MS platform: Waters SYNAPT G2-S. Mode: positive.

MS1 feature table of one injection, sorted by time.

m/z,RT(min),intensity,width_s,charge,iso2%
552.6312,1.05,3.2e2,25,-,-
750.5459,1.19,4.5e2,37,-,-
763.2093,1.33,6.3e2,20,-,-
417.0337,1.33,4.9e2,143,-,-
816.6479,1.33,4.3e2,42,-,-
239.1486,1.39,5.9e2,89,-,-
705.4916,1.39,4.6e2,62,-,-
225.1961,1.39,4.2e2,49,-,-
358.0654,1.39,3.4e2,52,-,-
699.4120,1.47,6.7e2,62,-,-
750.5306,1.47,5.8e2,24,-,-
505.1034,1.47,5.5e2,49,-,-
371.0645,1.47,5.2e2,52,-,-
533.3499,1.47,4.9e2,37,-,-
707.1168,1.53,4.6e2,44,-,-
356.6844,1.59,6.1e2,94,-,-
343.0167,1.59,4.5e2,49,-,-
441.2936,1.67,6.8e2,106,-,-
313.3200,1.67,6.1e2,29,-,-
298.3461,1.67,5.6e2,29,-,-
786.5945,1.67,5.1e2,65,-,-
835.5996,1.67,2.9e2,17,-,-
413.2676,1.73,6.4e2,49,-,-
696.6447,1.73,3.8e2,20,-,-
312.3620,1.81,6.0e2,20,-,-
376.3570,1.81,5.8e2,25,-,-
246.1254,1.81,5.2e2,37,-,-
358.6813,1.81,4.7e2,20,-,-
723.5190,1.81,4.4e2,33,-,-
116.8910,1.81,4.2e2,20,-,-
307.1973,1.81,3.5e2,29,-,-
637.3859,1.81,3.3e2,25,-,-
115.9585,1.81,3.2e2,17,-,-
320.2946,1.86,6.6e2,32,-,-
843.6730,1.86,5.2e2,24,-,-
796.7338,1.86,2.9e2,45,-,-
262.9802,1.94,5.1e2,40,-,-
603.5324,1.94,4.0e2,28,-,-
338.9667,2.00,6.5e2,20,-,-
360.9567,2.00,5.3e2,37,-,-
104.9927,2.00,4.5e2,42,-,-
751.5685,2.06,3.3e2,37,-,-
688.2053,2.14,6.6e2,20,-,-
748.5421,2.14,4.2e2,28,-,-
788.6020,2.14,3.6e2,62,-,-
822.7458,2.20,4.3e2,65,-,-
357.2372,2.20,4.1e2,45,-,-
437.2035,2.20,3.6e2,32,-,-
341.3499,2.20,2.6e2,37,-,-
177.1120,2.28,5.7e2,122,-,-
210.1846,2.28,5.1e2,199,-,-
322.1336,2.28,4.5e2,42,-,-
801.6397,2.28,4.4e2,41,-,-
182.1735,2.28,4.4e2,40,-,-
655.3779,2.28,3.1e2,53,-,-
686.4352,2.28,2.5e2,20,-,-
552.5038,2.28,2.4e2,17,-,-
515.5426,2.34,6.8e2,37,-,-
178.8741,2.34,4.8e2,80,-,-
829.6693,2.34,4.6e2,48,-,-
693.1745,2.34,4.4e2,167,-,-
175.1448,2.34,4.2e2,69,-,-
707.1409,2.34,4.1e2,32,-,-
523.3018,2.34,4.0e2,107,-,-
808.7321,2.34,2.5e2,28,-,-
402.3564,2.42,6.8e2,49,-,-
459.4703,2.42,5.8e2,37,-,-
815.6357,2.42,5.2e2,37,-,-
371.2293,2.42,5.0e2,25,-,-
343.0171,2.42,5.0e2,28,-,-
831.6629,2.42,4.3e2,33,-,-
176.1064,2.42,3.9e2,50,-,-
556.4385,2.42,3.4e2,32,-,-
415.2527,2.42,3.4e2,49,-,-
512.4119,2.42,3.2e2,20,-,-
813.6375,2.42,3.1e2,40,-,-
314.7984,2.42,3.0e2,49,-,-
283.0517,2.48,4.9e2,20,-,-
702.4193,2.48,4.8e2,25,-,-
732.1331,2.48,3.8e2,85,-,-
520.1353,2.48,3.6e2,37,-,-
347.7355,2.48,3.5e2,49,-,-
135.1196,2.48,3.3e2,53,-,-
307.1156,2.53,4.8e2,25,-,-
141.9125,2.53,4.6e2,73,-,-
304.7407,2.53,3.1e2,52,-,-
173.0782,2.53,2.9e2,44,-,-
268.2989,2.61,5.6e2,77,-,-
358.6810,2.61,4.8e2,105,-,-
393.3064,2.61,3.3e2,37,-,-
848.7656,2.61,3.2e2,53,-,-
787.6145,2.61,2.7e2,40,-,-
237.2316,2.67,5.1e2,78,-,-
153.1385,2.67,4.9e2,40,-,-
399.3571,2.67,4.9e2,49,-,-
213.8467,2.67,4.6e2,102,-,-
297.0453,2.67,4.2e2,65,-,-
454.6027,2.67,4.0e2,37,-,-
234.1840,2.67,3.0e2,37,-,-
305.1586,2.75,6.6e2,53,-,-
356.6839,2.75,5.9e2,94,-,-
233.1627,2.75,5.5e2,162,-,-
223.2166,2.75,5.2e2,175,-,-
374.6549,2.75,4.9e2,72,-,-
380.2943,2.75,4.7e2,102,-,-
810.7517,2.75,4.2e2,20,-,-
461.1930,2.75,3.9e2,49,-,-
843.6938,2.75,3.9e2,49,-,-
567.3263,2.75,3.9e2,72,-,-
220.1700,2.75,3.4e2,33,-,-
370.6603,2.75,3.1e2,70,-,-
577.1239,2.75,2.9e2,32,-,-
326.9644,2.81,6.2e2,42,-,-
374.3413,2.81,6.2e2,214,-,-
519.1368,2.81,6.1e2,122,-,-
571.2726,2.81,5.8e2,33,-,-
416.0351,2.81,5.4e2,179,-,-
431.0896,2.81,5.1e2,49,-,-
152.1071,2.81,5.0e2,236,-,-
537.4826,2.81,4.6e2,20,-,-
126.0219,2.81,4.1e2,94,-,-
101.0089,2.81,3.5e2,74,-,-
430.6155,2.81,3.1e2,53,-,-
790.5972,2.81,3.1e2,28,-,-
142.9765,2.81,3.1e2,52,-,-
190.1438,2.81,2.9e2,37,-,-
459.2780,2.89,5.3e2,57,-,-
341.3535,2.89,4.8e2,49,-,-
116.8910,2.89,4.5e2,102,-,-
393.2084,2.89,4.3e2,199,-,-
262.7571,2.89,4.3e2,49,-,-
193.1452,2.89,4.3e2,60,-,-
331.1511,2.89,4.0e2,53,-,-
354.6869,2.89,4.0e2,85,-,-
226.1439,2.89,4.0e2,60,-,-
115.9576,2.89,3.6e2,105,-,-
797.7396,2.89,2.3e2,28,-,-
633.1039,2.95,5.0e2,60,-,-
283.1736,2.95,4.3e2,57,-,-
343.0737,2.95,4.0e2,187,-,-
410.1849,2.95,4.0e2,94,-,-
281.1000,2.95,3.8e2,42,-,-
432.6123,2.95,3.8e2,40,-,-
369.4278,2.95,3.4e2,24,-,-
468.5815,2.95,3.3e2,45,-,-
570.5946,2.95,2.7e2,32,-,-
372.6569,3.01,6.1e2,80,-,-
632.1120,3.01,5.7e2,65,-,-
320.7156,3.01,5.7e2,122,-,-
431.0850,3.01,5.6e2,199,-,-
246.7843,3.01,4.5e2,57,-,-
753.4720,3.01,3.5e2,77,-,-
287.7784,3.01,3.5e2,33,-,-
708.1249,3.09,6.2e2,65,-,-
278.9536,3.09,5.4e2,179,-,-
170.1653,3.09,4.9e2,106,-,-
805.4183,3.09,4.3e2,65,-,-
228.1006,3.09,3.9e2,37,-,-
225.1956,3.09,3.5e2,65,-,-
427.3885,3.09,3.3e2,32,-,-
824.7664,3.09,3.2e2,102,-,-
400.9851,3.09,3.0e2,73,-,-
703.5073,3.09,2.8e2,45,-,-
371.0632,3.15,5.7e2,155,-,-
787.6019,3.15,5.7e2,94,-,-
489.0533,3.15,4.5e2,154,-,-
271.1520,3.15,4.2e2,53,-,-
495.2634,3.15,4.1e2,82,-,-
745.5403,3.15,4.0e2,45,-,-
441.3201,3.15,3.9e2,232,-,-
789.6212,3.15,3.7e2,77,-,-
238.1797,3.15,3.7e2,49,-,-
366.4086,3.15,3.2e2,32,-,-
786.5980,3.23,6.6e2,126,-,-
710.2013,3.23,5.8e2,102,-,-
250.1919,3.23,4.3e2,37,-,-
262.9808,3.23,4.0e2,89,-,-
737.4759,3.23,2.9e2,73,-,-
338.9674,3.29,5.7e2,114,-,-
166.1590,3.29,4.6e2,159,-,-
124.0870,3.29,4.6e2,85,-,-
640.5837,3.29,4.5e2,150,-,-
509.3649,3.29,4.5e2,28,-,-
665.4176,3.29,4.3e2,53,-,-
669.6193,3.29,4.2e2,28,-,-
761.3954,3.29,4.1e2,33,-,-
849.4436,3.29,3.9e2,57,-,-
693.4499,3.29,3.8e2,65,-,-
345.1688,3.29,3.3e2,32,-,-
709.1316,3.29,3.2e2,33,-,-
776.5798,3.29,2.9e2,37,-,-
673.3403,3.37,5.8e2,69,-,-
224.1287,3.37,5.7e2,53,-,-
503.3297,3.37,4.4e2,37,-,-
268.3017,3.37,4.4e2,33,-,-
717.5229,3.37,3.7e2,33,-,-
461.1994,3.37,3.3e2,28,-,-
735.5288,3.37,2.8e2,72,-,-
402.3575,3.42,6.8e2,82,-,-
782.1479,3.42,6.7e2,214,-,-
410.2842,3.42,5.3e2,77,-,-
605.4000,3.42,5.2e2,109,-,-
166.1348,3.42,3.0e2,50,-,-
748.5450,3.42,2.9e2,25,-,-
816.6500,3.48,6.2e2,101,-,-
705.4974,3.48,4.4e2,77,-,-
345.1388,3.48,3.6e2,37,-,-
696.6494,3.48,3.6e2,114,-,-
407.3350,3.48,3.2e2,65,-,-
841.6541,3.56,6.7e2,45,-,-
454.2124,3.56,5.2e2,74,-,-
621.3998,3.56,4.2e2,49,-,-
182.1737,3.56,3.8e2,25,-,-
561.3692,3.62,4.6e2,45,-,-
706.5005,3.62,4.0e2,85,-,-
802.6352,3.62,3.3e2,45,-,-
732.5381,3.62,3.3e2,28,-,-
379.1922,3.62,3.1e2,57,-,-
848.7684,3.62,3.0e2,44,-,-
325.2109,3.62,2.8e2,28,-,-
320.2942,3.70,3.9e2,129,-,-
665.4540,3.70,2.9e2,42,-,-
239.1503,3.70,2.7e2,44,-,-
331.1513,3.70,2.7e2,49,-,-
819.6690,3.70,2.5e2,37,-,-
445.2924,3.76,6.2e2,94,-,-
814.6130,3.76,4.3e2,32,-,-
349.1772,3.76,4.1e2,28,-,-
430.2408,3.76,4.1e2,114,-,-
327.0772,3.76,4.0e2,74,-,-
376.9324,3.84,6.5e2,151,-,-
367.1567,3.84,4.9e2,45,-,-
459.2825,3.84,4.0e2,37,-,-
299.1614,3.84,3.4e2,25,-,-
237.0789,3.84,3.1e2,89,-,-
199.1805,3.90,6.5e2,202,-,-
549.4852,3.90,5.4e2,142,-,-
311.2032,3.90,4.9e2,69,-,-
839.6123,3.90,3.9e2,33,-,-
185.1648,3.90,3.5e2,40,-,-
443.2189,3.90,2.7e2,37,-,-
485.3563,3.90,2.3e2,73,-,-
750.5478,3.90,2.3e2,40,-,-
241.2722,3.96,5.7e2,236,-,-
577.3621,3.96,5.4e2,24,-,-
225.1961,3.96,4.4e2,37,-,-
746.5525,3.96,3.4e2,57,-,-
284.2934,3.96,2.8e2,25,-,-
119.0874,3.96,2.5e2,45,-,-
845.7099,4.04,6.7e2,45,-,-
533.3377,4.04,6.1e2,57,-,-
505.1030,4.04,5.1e2,125,-,-
816.6617,4.04,4.8e2,44,-,-
252.2060,4.04,4.3e2,45,-,-
835.5946,4.04,4.1e2,20,-,-
318.2784,4.04,3.7e2,142,-,-
822.7463,4.04,3.4e2,60,-,-
278.1081,4.04,3.3e2,25,-,-
817.6387,4.04,3.2e2,69,-,-
479.2738,4.04,3.2e2,25,-,-
135.1198,4.10,5.3e2,62,-,-
251.0458,4.10,4.6e2,65,-,-
561.3763,4.10,4.6e2,44,-,-
328.2083,4.10,4.3e2,65,-,-
389.3961,4.10,3.3e2,37,-,-
129.1026,4.10,2.8e2,45,-,-
170.1368,4.18,6.5e2,102,-,-
818.6553,4.18,5.2e2,69,-,-
837.6044,4.18,5.1e2,122,-,-
703.4126,4.18,4.8e2,69,-,-
761.5725,4.18,4.5e2,69,-,-
246.1261,4.18,4.4e2,171,-,-
428.3724,4.18,3.9e2,32,-,-
212.1636,4.18,3.7e2,62,-,-
226.1439,4.18,3.6e2,49,-,-
405.2226,4.18,3.5e2,60,-,-
556.4404,4.18,3.2e2,37,-,-
820.7364,4.18,3.0e2,37,-,-
649.4235,4.18,2.9e2,17,-,-
188.1278,4.18,2.5e2,28,-,-
170.1645,4.23,5.9e2,69,-,-
788.5935,4.23,4.3e2,57,-,-
417.0333,4.23,4.0e2,33,-,-
669.6178,4.23,3.9e2,40,-,-
357.2398,4.23,3.6e2,60,-,-
836.5910,4.23,3.4e2,78,-,-
480.2778,4.23,3.0e2,37,-,-
234.1849,4.23,2.9e2,73,-,-
845.6597,4.23,2.2e2,37,-,-
280.1902,4.31,6.1e2,40,-,-
413.2608,4.31,5.4e2,33,-,-
814.6371,4.31,5.4e2,52,-,-
392.9045,4.31,5.2e2,142,-,-
376.9284,4.31,5.2e2,25,-,-
437.2043,4.31,4.9e2,97,-,-
250.1878,4.31,4.4e2,45,-,-
775.6123,4.31,3.9e2,102,-,-
734.5297,4.31,3.8e2,37,-,-
600.4631,4.31,3.4e2,57,-,-
238.1820,4.31,3.1e2,41,-,-
211.1803,4.31,2.8e2,32,-,-
366.1601,4.37,6.8e2,105,-,-
629.3127,4.37,6.7e2,82,-,-
369.3855,4.37,6.5e2,48,-,-
621.3928,4.37,6.0e2,42,-,-
783.1472,4.37,5.3e2,142,-,-
268.2987,4.37,5.3e2,82,-,-
124.0871,4.37,4.5e2,28,-,-
349.3290,4.37,4.2e2,109,-,-
830.6758,4.37,3.8e2,20,-,-
547.3578,4.37,3.6e2,90,-,-
786.5866,4.43,6.2e2,28,-,-
483.1774,4.43,4.9e2,142,-,-
703.5047,4.43,4.4e2,40,-,-
349.1792,4.43,4.3e2,40,-,-
363.3099,4.43,3.8e2,89,-,-
498.2382,4.43,3.8e2,62,-,-
256.2629,4.43,3.4e2,78,-,-
608.3825,4.51,4.7e2,122,-,-
381.1077,4.51,4.5e2,60,-,-
270.2175,4.51,4.0e2,21,-,-
732.5369,4.51,3.8e2,65,-,-
271.1508,4.51,3.0e2,37,-,-
782.1370,4.57,4.7e2,65,-,-
782.1578,4.57,4.5e2,35,-,-
665.4217,4.57,4.4e2,20,-,-
182.1728,4.57,3.2e2,60,-,-
324.2001,4.57,3.1e2,25,-,-
539.1607,4.57,2.8e2,62,-,-
591.3889,4.57,2.5e2,28,-,-
237.2323,4.65,6.2e2,227,-,-
311.2941,4.65,6.1e2,259,-,-
832.6764,4.65,5.4e2,37,-,-
376.9313,4.65,5.2e2,37,-,-
282.0478,4.65,4.8e2,45,-,-
365.2758,4.65,4.5e2,134,-,-
787.6206,4.65,4.4e2,57,-,-
459.2772,4.65,4.0e2,162,-,-
281.1000,4.65,3.9e2,37,-,-
327.3805,4.71,7.0e2,147,-,-
837.2302,4.71,6.7e2,40,-,-
839.6177,4.71,5.9e2,32,-,-
399.2473,4.71,5.1e2,45,-,-
717.5101,4.71,4.9e2,150,-,-
225.1965,4.71,4.8e2,52,-,-
290.1749,4.71,3.0e2,37,-,-
847.7005,4.79,4.0e2,37,-,-
177.1115,4.79,4.0e2,37,-,-
325.1858,4.79,3.5e2,28,-,-
191.1068,4.79,2.4e2,37,-,-
780.1360,4.85,6.1e2,48,-,-
603.5279,4.85,5.2e2,98,-,-
829.6479,4.85,4.8e2,20,-,-
577.3634,4.85,4.4e2,28,-,-
327.0778,4.85,3.7e2,48,-,-
705.5204,4.85,2.8e2,37,-,-
717.3650,4.90,5.6e2,101,-,-
707.1179,4.90,5.2e2,40,-,-
567.3268,4.90,4.5e2,98,-,-
207.1860,4.90,3.7e2,78,-,-
362.3679,4.98,4.5e2,215,-,-
561.3749,4.98,4.2e2,60,-,-
429.2984,4.98,3.5e2,50,-,-
547.3635,4.98,3.3e2,24,-,-
794.7219,4.98,3.0e2,33,-,-
611.3504,5.04,5.0e2,171,-,-
360.9580,5.04,5.0e2,117,-,-
509.3587,5.04,4.9e2,110,-,-
166.1339,5.04,4.8e2,72,-,-
267.2167,5.04,4.1e2,69,-,-
605.3898,5.04,3.8e2,20,-,-
411.2836,5.04,3.4e2,53,-,-
227.1835,5.12,6.4e2,37,-,-
523.4705,5.12,4.1e2,182,-,-
284.2940,5.12,3.0e2,40,-,-
262.1788,5.12,2.8e2,40,-,-
668.6163,5.18,6.6e2,40,-,-
751.2165,5.18,5.8e2,24,-,-
341.3523,5.18,5.7e2,94,-,-
379.1912,5.18,4.8e2,28,-,-
311.2025,5.18,4.1e2,24,-,-
430.0818,5.18,3.8e2,37,-,-
577.5175,5.18,3.7e2,37,-,-
833.6869,5.18,3.3e2,57,-,-
707.1365,5.26,6.6e2,52,-,-
401.2644,5.26,6.5e2,69,-,-
827.6440,5.26,6.4e2,191,-,-
841.6520,5.26,6.0e2,33,-,-
277.1897,5.26,6.0e2,77,-,-
710.2038,5.26,5.3e2,90,-,-
844.6991,5.26,4.6e2,37,-,-
313.3210,5.26,4.3e2,105,-,-
538.1655,5.26,4.1e2,25,-,-
799.2441,5.26,4.0e2,40,-,-
777.5717,5.26,3.9e2,20,-,-
195.1226,5.26,3.4e2,89,-,-
811.6106,5.26,3.0e2,24,-,-
760.5863,5.26,2.9e2,32,-,-
577.3682,5.32,6.5e2,65,-,-
487.5107,5.32,5.1e2,89,-,-
